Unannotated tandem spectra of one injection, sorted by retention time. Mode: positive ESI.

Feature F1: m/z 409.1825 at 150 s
349.1819 (12), 407.1883 (100), 409.1868 (12)

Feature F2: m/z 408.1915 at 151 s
349.1827 (51), 350.1854 (9), 408.1919 (100)

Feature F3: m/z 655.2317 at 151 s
87.0430 (3), 89.0591 (5), 103.0369 (17), 131.0690 (3), 133.0838 (13), 147.0629 (5), 156.0100 (23), 163.0933 (3), 177.1119 (8), 271.0297 (29), 272.0309 (5), 385.2061 (100), 386.2083 (19), 387.2105 (6)

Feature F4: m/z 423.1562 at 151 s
305.1572 (3), 363.1620 (20), 364.1640 (4), 421.1675 (100), 423.1579 (21)

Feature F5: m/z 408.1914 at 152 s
349.1823 (54), 350.1851 (11), 408.1921 (100)

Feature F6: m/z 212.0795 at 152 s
126.0416 (5), 139.0507 (17), 145.0197 (5), 148.0585 (9), 152.0597 (4), 161.0383 (3), 161.0638 (34), 163.0263 (8), 168.0532 (6), 174.0723 (7), 183.0769 (36), 190.0639 (5), 207.0522 (6), 212.0800 (100)

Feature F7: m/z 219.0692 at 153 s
108.0338 (3), 113.0347 (4), 126.0418 (5), 139.0496 (14), 146.0393 (11), 155.0454 (6), 159.0481 (14), 161.0623 (8), 163.0264 (4), 168.0541 (21), 177.0371 (2), 181.0621 (10), 190.0664 (36), 219.0699 (100)

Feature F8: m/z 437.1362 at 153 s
145.0154 (2), 159.0323 (2), 189.0411 (4), 203.0599 (5), 207.0557 (2), 233.0694 (3), 247.0795 (3), 265.0957 (2), 277.0969 (5), 335.1387 (2), 379.1271 (11), 380.1259 (2), 393.1425 (2), 437.1364 (100)

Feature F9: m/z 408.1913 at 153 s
349.1827 (56), 350.1848 (10), 408.1917 (100)

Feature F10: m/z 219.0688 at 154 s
115.0087 (3), 132.9802 (3), 139.0502 (17), 145.0161 (4), 146.0409 (4), 152.0575 (2), 159.0269 (3), 159.0480 (4), 161.0659 (5), 163.0221 (3), 168.0522 (21), 181.0625 (10), 190.0647 (41), 219.0694 (100)

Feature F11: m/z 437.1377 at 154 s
159.0363 (3), 177.0424 (4), 189.0426 (8), 203.0574 (4), 207.0501 (4), 221.0681 (3), 233.0683 (3), 247.0820 (5), 251.0750 (2), 277.0912 (4), 291.1136 (3), 379.1282 (15), 435.2142 (14), 437.1384 (100)

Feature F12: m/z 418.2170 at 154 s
89.0578 (11), 103.0369 (100), 103.0727 (10), 147.0633 (18), 191.0902 (23), 235.1163 (21), 279.1419 (11), 305.1568 (11), 323.1710 (10), 353.1806 (48), 363.1614 (85), 399.1851 (72), 400.1894 (15), 416.2121 (44)

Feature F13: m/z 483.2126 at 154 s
180.1010 (91), 181.1025 (17), 299.1384 (23), 313.1535 (16), 346.1722 (16), 404.1825 (39), 405.1665 (16), 419.1917 (16), 421.2142 (90), 422.2153 (25), 465.2036 (100), 466.1975 (23), 481.2639 (38), 483.2081 (18)

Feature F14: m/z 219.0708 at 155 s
110.1063 (5), 126.0423 (7), 139.0534 (6), 145.0204 (7), 146.0419 (8), 148.0023 (5), 159.0495 (23), 161.0654 (18), 168.0489 (9), 169.0541 (5), 181.0608 (9), 190.0698 (17), 203.0675 (5), 219.0685 (100)

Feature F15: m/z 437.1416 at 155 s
177.0410 (4), 182.0821 (5), 183.0959 (4), 189.0419 (5), 221.0719 (4), 233.0707 (4), 242.1003 (4), 247.0797 (4), 277.0994 (7), 350.1810 (3), 379.1239 (6), 435.1447 (3), 435.2250 (18), 437.1351 (100)

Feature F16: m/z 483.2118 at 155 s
180.0990 (81), 181.1052 (24), 241.1302 (11), 301.1503 (17), 349.1818 (12), 404.1730 (18), 405.1859 (19), 419.1988 (11), 421.2121 (37), 422.2187 (22), 447.1919 (12), 465.2062 (100), 466.2044 (42), 481.2640 (45)

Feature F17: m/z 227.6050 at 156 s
126.0399 (10), 139.0498 (22), 145.0162 (26), 152.0638 (4), 161.0626 (48), 163.0258 (16), 174.0738 (12), 183.0770 (62), 189.0414 (47), 196.0854 (5), 205.0901 (100), 206.0909 (5), 207.0521 (26), 207.0815 (4)

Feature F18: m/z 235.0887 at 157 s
138.0317 (42), 146.0397 (16), 147.0358 (25), 159.0522 (15), 160.0422 (26), 160.9870 (18), 161.0636 (53), 178.9996 (20), 183.0792 (21), 204.0696 (17), 205.0143 (19), 205.0902 (18), 213.0771 (14), 235.0892 (100)

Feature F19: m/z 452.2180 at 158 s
393.2086 (64), 394.2139 (10), 452.2180 (100)

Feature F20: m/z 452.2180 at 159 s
393.2089 (58), 394.2116 (10), 452.2181 (100)

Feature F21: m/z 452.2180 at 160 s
393.2094 (61), 394.2124 (10), 452.2179 (100)

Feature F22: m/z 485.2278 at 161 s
180.1020 (4), 181.1016 (4), 182.1162 (4), 423.2276 (34), 424.2305 (7), 429.1708 (6), 467.1742 (4), 467.2146 (11), 468.2206 (5), 482.1696 (16), 482.2648 (100), 483.1684 (15), 483.2682 (35), 485.2332 (17)

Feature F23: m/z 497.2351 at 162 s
121.0614 (1), 161.0573 (1), 168.0640 (1), 210.1364 (1), 233.0705 (1), 243.1253 (1), 270.1029 (1), 439.1340 (1), 453.2127 (1), 460.1980 (1), 466.7636 (1), 494.2532 (1), 495.2393 (3), 497.2365 (100)

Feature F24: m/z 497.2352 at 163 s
437.2339 (12), 438.2359 (3), 495.1710 (2), 495.2407 (96), 497.2352 (100)

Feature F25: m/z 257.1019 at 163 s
138.0300 (48), 146.0376 (15), 147.0360 (33), 160.0443 (35), 160.9862 (23), 182.0565 (33), 204.0719 (26), 205.0139 (36), 205.0906 (13), 235.0868 (15), 240.1943 (68), 249.0388 (27), 250.0455 (15), 257.1017 (100)

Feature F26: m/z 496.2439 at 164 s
437.2350 (65), 438.2401 (13), 439.2405 (2), 496.2448 (100)

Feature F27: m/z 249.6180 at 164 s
89.0585 (8), 145.0174 (32), 161.0634 (46), 163.0257 (23), 174.0730 (16), 183.0770 (26), 187.0219 (6), 189.0421 (41), 196.0864 (14), 205.0896 (32), 207.0519 (22), 227.1032 (100), 233.0677 (51), 237.2857 (5)

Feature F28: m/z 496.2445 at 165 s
437.2351 (52), 438.2403 (9), 496.2435 (100)

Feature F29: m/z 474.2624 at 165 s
87.0425 (11), 89.0578 (79), 103.0371 (58), 131.0684 (7), 133.0843 (78), 147.0630 (11), 175.0951 (7), 177.1106 (38), 191.0894 (10), 221.1368 (13), 235.1160 (7), 459.2799 (100), 460.2834 (14), 474.2617 (10)

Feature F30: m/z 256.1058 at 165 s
139.0505 (17), 145.0194 (6), 146.0407 (14), 147.0363 (16), 159.0450 (10), 161.0630 (24), 174.0698 (8), 183.0795 (14), 196.0804 (7), 203.0738 (11), 204.0672 (7), 205.0894 (30), 227.1006 (17), 256.1062 (100)

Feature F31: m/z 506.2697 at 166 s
89.0578 (12), 103.0372 (87), 133.0839 (12), 147.0633 (16), 191.0898 (21), 235.1163 (18), 279.1432 (9), 393.2088 (35), 441.2318 (18), 451.2147 (100), 452.2166 (13), 487.2371 (50), 488.2409 (14), 504.2642 (83)

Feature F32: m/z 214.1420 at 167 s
81.9499 (3), 83.0835 (33), 84.9578 (4), 86.0965 (3), 99.0785 (3), 126.0896 (100), 126.8726 (3), 127.0941 (7), 156.9810 (3), 167.0517 (2), 168.1007 (3), 168.1418 (3), 196.1334 (10), 214.1416 (65)

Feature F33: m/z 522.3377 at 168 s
89.0580 (51), 133.0844 (49), 134.0878 (4), 177.1107 (22), 221.1376 (7), 265.1637 (4), 271.1296 (20), 309.1899 (4), 459.2788 (3), 503.3057 (100), 504.3101 (24), 505.3119 (6), 520.3327 (91), 522.3386 (6)

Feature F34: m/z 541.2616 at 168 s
164.0703 (1), 182.0831 (1), 215.1303 (1), 227.1017 (1), 244.1230 (1), 257.1198 (1), 271.1248 (2), 465.1613 (1), 479.8446 (1), 481.2592 (2), 482.2635 (1), 483.1465 (1), 539.2696 (10), 541.2628 (100)

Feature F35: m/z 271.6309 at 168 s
139.0508 (12), 145.0149 (28), 161.0647 (27), 163.0252 (13), 174.0712 (12), 183.0765 (17), 189.0420 (46), 205.0887 (15), 207.0519 (27), 218.0966 (13), 227.1022 (42), 233.0684 (68), 249.1164 (100), 251.0780 (31)

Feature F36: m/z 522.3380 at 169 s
89.0579 (47), 133.0843 (46), 134.0878 (4), 177.1107 (19), 221.1364 (6), 265.1622 (4), 271.1300 (9), 309.1885 (3), 415.2515 (3), 503.3060 (100), 504.3102 (22), 505.3112 (4), 520.3323 (87), 522.3381 (5)

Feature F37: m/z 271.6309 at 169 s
89.0572 (17), 145.0164 (36), 161.0625 (30), 163.0272 (21), 183.0757 (27), 189.0425 (40), 196.0839 (18), 205.0881 (23), 207.0522 (44), 218.0967 (23), 227.1049 (26), 233.0680 (65), 249.1161 (100), 251.0794 (32)

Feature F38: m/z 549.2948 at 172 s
87.0423 (8), 89.0580 (86), 103.0372 (7), 131.0686 (6), 133.0842 (97), 134.0875 (7), 175.0945 (5), 177.1108 (52), 221.1373 (19), 265.1630 (10), 309.1894 (8), 495.2396 (6), 503.3047 (6), 547.3317 (100)

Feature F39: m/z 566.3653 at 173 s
87.0420 (3), 89.0581 (38), 133.0842 (39), 134.0872 (2), 177.1107 (17), 221.1364 (3), 265.1643 (3), 293.1427 (11), 309.1918 (2), 547.3326 (69), 548.3358 (16), 549.3371 (4), 564.3586 (100), 566.3667 (6)

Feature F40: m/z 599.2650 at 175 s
481.2597 (8), 482.2616 (4), 539.2700 (19), 540.2709 (7), 597.2744 (100), 599.2663 (67)

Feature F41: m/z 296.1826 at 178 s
80.0529 (20), 87.0423 (3), 89.0581 (100), 90.0607 (4), 102.0660 (30), 111.0711 (5), 124.0794 (27), 133.0845 (87), 146.0922 (11), 155.0973 (17), 177.1111 (35), 178.1136 (5), 199.1259 (5), 221.1364 (6)

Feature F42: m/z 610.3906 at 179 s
87.0425 (3), 89.0581 (34), 131.0691 (2), 133.0844 (32), 134.0873 (3), 177.1111 (13), 221.1376 (3), 591.3592 (44), 592.3627 (12), 593.3655 (3), 608.3857 (100), 610.3934 (6)

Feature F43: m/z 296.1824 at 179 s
80.0533 (20), 84.0836 (5), 89.0581 (98), 90.0611 (15), 102.0641 (18), 107.0669 (4), 111.0714 (6), 124.0791 (30), 133.0848 (100), 134.0862 (6), 146.0918 (19), 155.0985 (18), 177.1095 (45), 278.1401 (5)

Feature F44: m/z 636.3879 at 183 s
87.0423 (14), 89.0580 (96), 103.0369 (9), 131.0688 (8), 133.0843 (100), 134.0877 (8), 175.0956 (8), 177.1103 (55), 221.1363 (20), 265.1633 (12), 309.1887 (10), 353.2152 (9), 583.2937 (9), 636.3865 (44)

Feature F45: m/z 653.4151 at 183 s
87.0430 (8), 89.0578 (84), 90.0625 (4), 131.0685 (6), 133.0841 (93), 134.0883 (7), 175.0938 (4), 177.1108 (31), 221.1363 (8), 265.1639 (6), 635.3842 (86), 636.3890 (31), 637.3884 (7), 653.4147 (100)

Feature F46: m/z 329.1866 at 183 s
87.0420 (5), 89.0580 (100), 90.0623 (7), 133.0836 (68), 134.0870 (5), 144.0766 (58), 159.0480 (6), 166.0893 (60), 168.0523 (7), 177.1116 (31), 181.0626 (5), 188.1021 (41), 210.1149 (13), 221.1339 (7)

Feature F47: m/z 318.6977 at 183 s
80.0530 (19), 87.0428 (7), 89.0579 (100), 102.0660 (23), 111.0719 (3), 124.0789 (21), 133.0842 (88), 134.0868 (5), 146.0933 (9), 155.0986 (29), 177.1107 (35), 196.0944 (4), 199.1245 (7), 221.1379 (4)

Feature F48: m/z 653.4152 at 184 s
87.0421 (12), 89.0579 (96), 103.0370 (6), 131.0683 (8), 133.0842 (100), 134.0883 (7), 175.0943 (7), 177.1100 (33), 221.1363 (13), 635.3854 (88), 636.3884 (30), 637.3967 (6), 650.3680 (8), 653.4157 (100)

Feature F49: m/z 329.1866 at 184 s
89.0577 (100), 108.0765 (5), 133.0838 (64), 134.0864 (6), 144.0750 (63), 159.0511 (7), 166.0891 (42), 173.0746 (5), 177.1108 (20), 178.1125 (10), 188.1015 (24), 210.1162 (8), 232.1315 (8), 237.0875 (5)

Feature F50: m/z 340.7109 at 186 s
80.0530 (18), 87.0421 (6), 89.0580 (100), 90.0617 (5), 102.0660 (27), 111.0721 (4), 124.0792 (24), 133.0842 (92), 146.0927 (12), 155.0978 (29), 177.1109 (46), 178.1143 (5), 199.1233 (8), 221.1376 (9)

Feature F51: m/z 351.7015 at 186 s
87.0421 (4), 89.0578 (100), 90.0624 (8), 133.0842 (54), 134.0888 (6), 144.0756 (62), 166.0893 (68), 177.1105 (31), 178.1124 (5), 188.1020 (51), 210.1153 (18), 221.1379 (15), 232.1250 (4), 265.1646 (4)

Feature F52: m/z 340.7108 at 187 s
80.0529 (23), 87.0416 (4), 89.0581 (100), 102.0656 (25), 111.0726 (4), 124.0790 (28), 133.0843 (87), 134.0877 (5), 146.0929 (13), 155.0980 (28), 168.1048 (5), 177.1103 (44), 199.1247 (11), 221.1366 (8)

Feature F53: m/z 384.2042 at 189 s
87.0414 (2), 89.0579 (10), 133.0845 (5), 144.0776 (3), 166.0885 (3), 177.1092 (3), 188.1024 (4), 210.1169 (1), 232.1292 (1), 373.2163 (2), 373.7138 (2), 381.6985 (5), 382.2012 (4), 384.2047 (100)

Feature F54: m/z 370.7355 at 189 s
80.0532 (9), 87.0419 (8), 89.0580 (100), 102.0655 (11), 133.0839 (81), 144.0760 (22), 155.0980 (27), 166.0891 (21), 177.1107 (51), 188.1019 (15), 199.1241 (12), 221.1364 (21), 362.2202 (11), 369.1828 (10)

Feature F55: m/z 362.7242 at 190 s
80.0529 (15), 87.0422 (10), 89.0580 (100), 90.0615 (4), 102.0659 (23), 111.0719 (4), 124.0793 (22), 133.0843 (90), 134.0871 (4), 146.0930 (9), 155.0974 (27), 177.1110 (43), 199.1242 (10), 221.1365 (11)

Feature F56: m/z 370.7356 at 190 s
80.0527 (6), 89.0578 (100), 102.0669 (13), 124.0785 (10), 133.0843 (84), 144.0772 (19), 155.0966 (22), 166.0896 (18), 177.1107 (48), 188.1018 (11), 199.1251 (16), 221.1375 (15), 362.2256 (11), 369.1833 (6)

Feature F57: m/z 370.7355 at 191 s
87.0416 (10), 89.0579 (100), 102.0665 (19), 103.0380 (17), 124.0803 (15), 133.0844 (92), 144.0758 (17), 155.0971 (32), 166.0888 (20), 177.1111 (69), 188.1019 (16), 199.1240 (15), 221.1370 (25), 362.2213 (12)

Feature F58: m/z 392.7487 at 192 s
80.0534 (10), 89.0579 (100), 102.0661 (10), 124.0788 (9), 133.0843 (87), 144.0757 (13), 155.0981 (24), 166.0891 (17), 177.1110 (49), 199.1246 (16), 221.1378 (17), 243.1494 (9), 384.2349 (14), 391.1949 (16)

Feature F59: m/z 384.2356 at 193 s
80.0535 (14), 87.0421 (6), 89.0577 (100), 102.0658 (19), 111.0718 (3), 124.0790 (18), 133.0844 (96), 134.0874 (4), 146.0927 (12), 155.0977 (34), 168.1056 (4), 177.1106 (46), 199.1243 (11), 221.1369 (14)

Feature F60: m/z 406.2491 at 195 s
80.0532 (14), 87.0420 (8), 89.0581 (97), 102.0667 (22), 124.0799 (22), 133.0844 (100), 134.0869 (6), 146.0930 (11), 155.0979 (37), 168.1063 (6), 177.1107 (56), 199.1240 (17), 221.1381 (16), 243.1509 (8)

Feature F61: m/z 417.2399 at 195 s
87.0417 (6), 89.0576 (100), 90.0620 (7), 102.0667 (6), 133.0841 (73), 144.0751 (28), 166.0885 (38), 177.1111 (35), 188.1021 (28), 199.1242 (8), 210.1150 (15), 221.1381 (13), 232.1295 (8), 417.2407 (8)

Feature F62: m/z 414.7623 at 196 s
80.0530 (10), 89.0577 (100), 102.0666 (12), 133.0849 (71), 144.0763 (16), 155.0978 (19), 166.0885 (28), 177.1110 (57), 188.1040 (16), 199.1243 (19), 210.1175 (9), 221.1367 (22), 265.1624 (10), 413.2067 (13)

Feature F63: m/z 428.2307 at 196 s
89.0577 (13), 133.0839 (9), 144.0764 (7), 166.0896 (6), 177.1115 (6), 188.1013 (8), 210.1150 (4), 232.1266 (3), 417.2387 (6), 417.7435 (4), 425.2224 (3), 425.7235 (11), 426.2237 (4), 428.2305 (100)

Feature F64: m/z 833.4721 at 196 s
89.0594 (1), 133.0839 (1), 177.1146 (1), 812.5018 (1), 829.5145 (5), 830.4462 (1), 830.5257 (3), 831.5239 (1), 833.4733 (100)

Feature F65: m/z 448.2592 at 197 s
87.0421 (25), 89.0578 (100), 90.0614 (9), 111.0415 (14), 133.0843 (84), 144.0757 (15), 166.0885 (11), 173.0770 (10), 177.1098 (22), 188.1021 (10), 219.1226 (9), 221.1375 (18), 263.1477 (10), 446.2821 (8)

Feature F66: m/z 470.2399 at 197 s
89.0575 (21), 111.0424 (4), 133.0856 (6), 230.1117 (5), 252.1293 (6), 345.1533 (4), 391.1947 (4), 437.2342 (3), 459.2467 (14), 459.7474 (6), 467.2320 (11), 467.7314 (10), 468.2373 (8), 470.2417 (100)

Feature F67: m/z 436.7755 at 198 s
87.0423 (9), 89.0582 (84), 102.0665 (12), 133.0846 (100), 144.0763 (21), 155.0972 (15), 166.0885 (21), 177.1115 (50), 188.1011 (22), 199.1245 (12), 210.1139 (11), 221.1371 (24), 243.1495 (12), 435.2215 (32)

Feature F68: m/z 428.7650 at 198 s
80.0525 (15), 87.0411 (11), 89.0579 (93), 90.0612 (5), 102.0663 (18), 124.0801 (20), 133.0844 (100), 134.0881 (6), 146.0913 (6), 155.0984 (26), 177.1107 (55), 199.1242 (21), 221.1385 (15), 243.1471 (5)

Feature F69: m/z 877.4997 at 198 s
89.0583 (2), 133.0849 (1), 134.0892 (1), 177.1094 (2), 178.1150 (1), 856.5427 (1), 857.5245 (1), 873.4815 (1), 873.5453 (5), 874.4497 (1), 874.5504 (3), 875.4707 (1), 875.5607 (1), 877.4994 (100)

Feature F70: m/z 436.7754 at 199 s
89.0583 (100), 102.0671 (11), 133.0836 (98), 144.0756 (24), 166.0878 (21), 177.1110 (57), 188.1028 (24), 199.1254 (19), 210.1153 (10), 221.1374 (22), 243.1538 (10), 265.1628 (10), 428.2629 (17), 435.2177 (20)

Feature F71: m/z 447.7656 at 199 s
89.0578 (100), 133.0848 (89), 144.0746 (34), 166.0883 (34), 177.1098 (30), 188.1010 (27), 210.1152 (34), 221.1366 (22), 232.1281 (29), 254.1408 (25), 276.1550 (10), 428.2608 (16), 439.2535 (68), 439.7535 (26)

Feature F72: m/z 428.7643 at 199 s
80.0530 (10), 89.0578 (76), 102.0672 (14), 103.0365 (8), 124.0789 (25), 131.0690 (5), 133.0847 (100), 134.0872 (7), 146.0944 (8), 155.0973 (22), 168.1071 (5), 177.1109 (57), 199.1238 (18), 221.1370 (14)

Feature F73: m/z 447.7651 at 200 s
89.0576 (100), 102.0665 (19), 103.0369 (59), 133.0846 (91), 144.0756 (30), 155.0995 (26), 166.0882 (54), 173.0795 (23), 177.1130 (66), 188.1029 (34), 210.1146 (38), 232.1329 (20), 243.1495 (17), 439.2535 (53)

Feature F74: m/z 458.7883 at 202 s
89.0578 (100), 102.0655 (10), 124.0814 (11), 133.0839 (81), 144.0758 (24), 155.0985 (11), 166.0893 (27), 177.1116 (48), 188.1028 (23), 199.1232 (13), 210.1145 (18), 221.1384 (17), 243.1541 (10), 457.2341 (29)

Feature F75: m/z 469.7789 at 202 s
87.0416 (13), 89.0575 (93), 133.0839 (100), 144.0744 (25), 166.0881 (38), 177.1110 (53), 188.1024 (25), 210.1146 (29), 221.1389 (18), 232.1253 (25), 233.0675 (17), 458.7874 (19), 461.2646 (62), 461.7685 (24)

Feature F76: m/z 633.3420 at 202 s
89.0577 (18), 133.0849 (14), 177.1106 (8), 261.1318 (4), 331.1764 (3), 349.1840 (4), 437.2339 (3), 622.3447 (13), 622.8525 (14), 623.3536 (4), 630.3298 (34), 630.8406 (19), 631.3376 (10), 633.3397 (100)

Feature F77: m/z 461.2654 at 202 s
87.0435 (11), 89.0571 (100), 103.0370 (16), 133.0841 (85), 134.0882 (11), 144.0773 (39), 155.0974 (15), 166.0877 (24), 177.1109 (28), 188.1022 (32), 199.1252 (12), 210.1157 (25), 221.1375 (12), 232.1290 (20)

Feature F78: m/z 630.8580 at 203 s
87.0425 (17), 89.0576 (67), 133.0843 (88), 177.1099 (35), 207.0526 (16), 261.1309 (16), 349.1821 (22), 371.2219 (15), 393.2079 (28), 481.2563 (15), 619.8729 (18), 622.3491 (100), 622.8485 (78), 623.3465 (30)

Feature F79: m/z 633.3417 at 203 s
87.0416 (5), 89.0579 (15), 133.0841 (18), 177.1105 (9), 349.1801 (5), 437.2369 (5), 481.2556 (4), 622.3489 (15), 622.8525 (11), 623.3454 (4), 630.3282 (23), 630.8328 (19), 631.3420 (7), 633.3410 (100)

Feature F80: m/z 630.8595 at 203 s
87.0416 (15), 89.0574 (100), 95.0470 (16), 131.0690 (14), 133.0838 (90), 155.0696 (28), 177.1107 (35), 221.1411 (12), 277.0978 (12), 349.1851 (15), 437.2323 (12), 611.3545 (19), 622.3474 (91), 622.8510 (60)

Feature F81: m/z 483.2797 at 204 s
89.0579 (100), 133.0838 (100), 144.0750 (30), 155.0975 (15), 166.0898 (38), 177.1111 (41), 188.1031 (36), 199.1247 (13), 210.1156 (21), 221.1364 (24), 232.1308 (14), 254.1399 (14), 481.2628 (9), 483.2773 (14)

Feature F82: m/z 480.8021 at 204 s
89.0578 (100), 133.0842 (93), 144.0771 (33), 155.0983 (10), 166.0882 (26), 177.1106 (50), 178.1180 (9), 188.1014 (21), 199.1226 (13), 210.1151 (18), 221.1382 (19), 232.1313 (11), 243.1562 (10), 479.2451 (41)

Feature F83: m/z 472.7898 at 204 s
80.0528 (16), 87.0423 (13), 89.0579 (87), 102.0660 (11), 103.0364 (11), 124.0810 (20), 133.0840 (100), 146.0920 (19), 155.0974 (36), 177.1104 (65), 199.1255 (30), 221.1381 (16), 243.1508 (11), 265.1584 (8)

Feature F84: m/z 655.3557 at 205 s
89.0575 (18), 133.0841 (12), 177.1111 (6), 305.1550 (4), 393.2053 (5), 437.2353 (5), 481.2621 (4), 644.3624 (23), 644.8650 (12), 645.3658 (7), 652.3431 (29), 652.8520 (20), 653.3564 (13), 655.3552 (100)

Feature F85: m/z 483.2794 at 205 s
89.0578 (100), 103.0368 (14), 133.0845 (55), 144.0783 (19), 166.0883 (34), 177.1100 (37), 188.1028 (47), 199.1256 (13), 210.1157 (15), 221.1376 (23), 243.1508 (11), 345.1451 (20), 349.1375 (30), 481.2642 (14)

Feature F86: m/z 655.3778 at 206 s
87.0418 (16), 89.0579 (100), 133.0847 (96), 177.1122 (35), 195.1215 (16), 221.1390 (13), 287.1495 (13), 305.1569 (16), 644.3647 (52), 644.8633 (36), 645.3663 (22), 652.3502 (62), 652.8521 (69), 653.3538 (41)

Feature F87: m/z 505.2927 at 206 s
87.0424 (10), 89.0579 (94), 133.0839 (100), 144.0761 (27), 166.0895 (32), 177.1109 (46), 188.1014 (22), 210.1168 (19), 221.1381 (24), 232.1259 (19), 254.1417 (13), 265.1627 (12), 502.2605 (7), 505.2913 (11)

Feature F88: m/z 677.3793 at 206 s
89.0579 (72), 133.0840 (54), 177.1113 (22), 349.1838 (15), 437.2334 (21), 481.2635 (17), 666.3753 (85), 666.8785 (41), 667.3766 (21), 667.8794 (15), 674.3582 (100), 674.8657 (76), 675.3809 (46), 675.8766 (17)

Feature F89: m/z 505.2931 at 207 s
87.0422 (14), 89.0578 (100), 133.0841 (99), 134.0869 (15), 144.0757 (17), 166.0891 (43), 177.1116 (53), 188.1021 (42), 199.1229 (19), 210.1156 (35), 221.1361 (26), 232.1281 (21), 254.1436 (14), 276.1588 (11)

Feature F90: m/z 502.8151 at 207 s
89.0576 (97), 133.0844 (100), 144.0762 (17), 155.0970 (12), 166.0896 (24), 177.1102 (53), 188.0993 (29), 199.1255 (19), 210.1168 (15), 221.1374 (30), 232.1292 (19), 276.1499 (10), 347.1258 (9), 501.2591 (32)

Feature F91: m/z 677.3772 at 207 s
89.0578 (19), 133.0844 (23), 177.1100 (11), 221.1360 (3), 393.2086 (4), 437.2327 (4), 481.2610 (6), 666.3741 (20), 666.8755 (14), 667.3768 (6), 674.3565 (24), 674.8809 (15), 675.3724 (10), 677.3680 (100)

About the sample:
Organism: Homo sapiens
Acquired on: maXis impact HD
Study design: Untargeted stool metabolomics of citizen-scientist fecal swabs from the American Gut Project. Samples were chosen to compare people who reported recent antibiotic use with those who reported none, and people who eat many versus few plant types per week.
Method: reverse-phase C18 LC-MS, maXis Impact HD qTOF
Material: stool (fecal swab)
Extract: 90% ethanol-water
Dataset: American Gut Phase 1 - Metabolomics
Tags: human, stool, fecal, metabolome
Accession: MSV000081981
